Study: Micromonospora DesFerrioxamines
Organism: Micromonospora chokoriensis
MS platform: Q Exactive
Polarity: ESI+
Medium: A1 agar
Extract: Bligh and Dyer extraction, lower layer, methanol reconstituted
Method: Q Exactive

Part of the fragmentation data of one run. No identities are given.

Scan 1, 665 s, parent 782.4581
[782.4615,100]  [582.3436,23]  [201.1236,20]  [184.0734,15]  [455.4828,6]  [397.1545,6]  [355.1427,6]  [576.2068,5]  [714.5750,5]  [454.1506,5]  [113.8692,5]  [414.1082,4]  [102.9785,4]  [81.0479,3]

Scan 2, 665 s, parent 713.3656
[337.1587,100]  [369.1850,57]  [651.3289,39]  [713.3666,9]  [338.1621,6]  [683.3549,6]  [652.3300,6]  [201.1232,5]

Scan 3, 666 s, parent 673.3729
[207.0988,100]  [177.0882,99]  [283.1511,82]  [269.1355,12]  [253.1403,7]  [208.1021,5]  [284.1549,5]

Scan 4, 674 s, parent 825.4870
[825.4918,100]  [621.3800,68]  [593.3845,35]  [539.3741,34]  [429.1923,27]  [411.1815,22]  [522.3494,12]  [201.1231,11]  [708.4480,10]  [639.3917,8]  [475.2732,8]  [498.8364,8]  [822.0115,7]  [704.7439,7]  [451.3289,7]  [694.1084,6]  [334.0144,6]  [370.8931,6]  [137.1050,6]  [263.0626,6]  [202.9033,6]  [393.9553,6]

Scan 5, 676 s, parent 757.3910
[757.3922,100]  [201.1232,94]  [319.2339,60]  [401.2399,47]  [337.1590,45]  [381.1851,44]  [439.3525,37]  [195.0029,13]  [84.0807,11]  [383.2012,10]  [397.1804,9]  [183.1129,5]  [207.0988,4]

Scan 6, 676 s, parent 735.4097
[283.1514,100]  [177.0882,88]  [207.0988,84]  [329.1934,33]  [253.1406,23]  [269.1349,11]  [455.4750,9]  [201.1233,9]  [546.7703,8]  [377.2128,7]  [474.1889,7]  [474.0058,7]  [97.9608,6]  [123.8920,6]  [190.1080,6]

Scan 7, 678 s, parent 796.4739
[796.4755,100]  [596.3578,14]  [454.1517,12]  [678.3615,5]  [340.6877,4]  [138.0875,4]  [502.1948,4]  [425.4856,4]  [192.8621,4]  [288.1132,4]  [129.8685,3]  [92.0748,3]

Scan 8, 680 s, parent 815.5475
[201.1233,100]  [397.3062,49]  [419.2502,43]  [401.2396,39]  [219.1339,24]  [301.1389,8]  [84.0808,6]  [183.1127,6]  [398.3091,4]

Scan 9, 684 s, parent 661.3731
[207.0988,100]  [283.1511,78]  [177.0883,78]  [269.1361,27]  [220.0845,8]  [595.3080,6]  [647.4625,5]  [253.1412,5]  [113.8655,5]  [475.7154,5]  [137.9249,5]  [550.3218,4]  [60.9466,4]

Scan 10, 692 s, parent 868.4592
[650.3331,100]  [568.3276,81]  [868.4598,77]  [472.1621,55]  [376.2587,52]  [454.1512,49]  [554.1662,25]  [437.1495,25]  [768.4438,24]  [622.3376,23]  [424.1532,22]  [393.2863,21]  [651.3370,21]  [551.3002,20]  [569.3311,15]  [438.1302,13]  [377.2619,12]  [255.0426,12]  [469.2369,12]  [419.1381,11]  [455.1588,11]  [313.0839,11]

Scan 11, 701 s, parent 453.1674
[453.1681,100]  [201.1233,20]  [413.2116,17]  [371.1623,14]  [311.2587,3]  [89.9708,3]  [265.0447,3]  [413.2663,3]  [312.2620,3]  [369.1238,2]  [109.1013,2]  [173.8512,2]  [113.8679,2]  [69.0932,2]  [52.0823,1]

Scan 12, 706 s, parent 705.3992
[207.0989,100]  [283.1510,89]  [177.0882,83]  [269.1359,32]  [208.1019,7]  [284.1547,7]  [455.4902,6]  [163.0735,5]  [598.6548,5]  [474.1711,5]  [606.8727,5]  [697.5383,5]  [219.9837,4]  [53.9632,4]
